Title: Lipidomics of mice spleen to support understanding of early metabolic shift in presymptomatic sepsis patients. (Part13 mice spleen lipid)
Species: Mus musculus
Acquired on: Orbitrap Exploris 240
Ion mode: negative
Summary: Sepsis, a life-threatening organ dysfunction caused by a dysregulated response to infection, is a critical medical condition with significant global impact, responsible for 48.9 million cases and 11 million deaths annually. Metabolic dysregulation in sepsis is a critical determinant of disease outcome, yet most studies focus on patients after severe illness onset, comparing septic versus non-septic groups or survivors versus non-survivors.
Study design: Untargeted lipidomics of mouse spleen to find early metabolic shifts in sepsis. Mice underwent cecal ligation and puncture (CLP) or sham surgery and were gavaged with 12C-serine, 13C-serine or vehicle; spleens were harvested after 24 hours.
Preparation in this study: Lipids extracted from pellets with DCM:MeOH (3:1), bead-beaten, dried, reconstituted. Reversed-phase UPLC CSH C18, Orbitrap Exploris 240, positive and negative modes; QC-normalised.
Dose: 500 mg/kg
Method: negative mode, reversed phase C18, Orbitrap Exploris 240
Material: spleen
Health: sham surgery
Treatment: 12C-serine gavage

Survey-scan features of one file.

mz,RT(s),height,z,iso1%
561.131,121,4.8e5,-,-
730.040,121,4.3e5,1,69
700.971,121,2.2e5,-,-
615.118,121,1.9e5,-,-
695.031,121,1.8e5,-,-
807.064,121,1.7e5,-,-
610.267,121,1.6e5,-,-
762.058,121,1.3e5,1,76
642.138,121,1.0e5,-,-
327.233,122,4.8e5,-,-
684.007,122,4.1e5,-,-
679.063,122,1.7e5,-,-
665.155,122,1.2e5,-,-
678.062,122,1.9e5,-,-
693.135,122,1.9e5,-,-
889.369,123,6.7e5,1,61
743.133,123,1.3e5,-,-
445.239,124,3.4e5,-,-
474.192,124,3.0e5,1,26
523.062,124,2.8e5,1,44
417.243,124,1.6e5,-,-
465.166,124,1.2e5,-,-
697.048,124,1.0e5,-,-
477.141,124,1.8e5,-,-
466.160,124,1.6e5,-,-
712.027,124,1.1e5,-,-
727.106,124,9.9e4,1,60
637.052,125,1.4e5,1,45
257.819,126,1.5e5,-,-
255.822,126,1.4e5,-,-
205.840,126,2.8e5,-,-
577.084,126,2.8e5,1,47
207.837,126,2.8e5,-,-
204.974,126,1.4e5,-,-
585.981,126,1.3e5,-,-
303.939,126,1.0e5,-,-
219.845,127,5.8e5,-,-
221.842,127,3.9e5,-,-
215.868,127,3.1e5,-,-
596.009,127,2.4e5,1,45
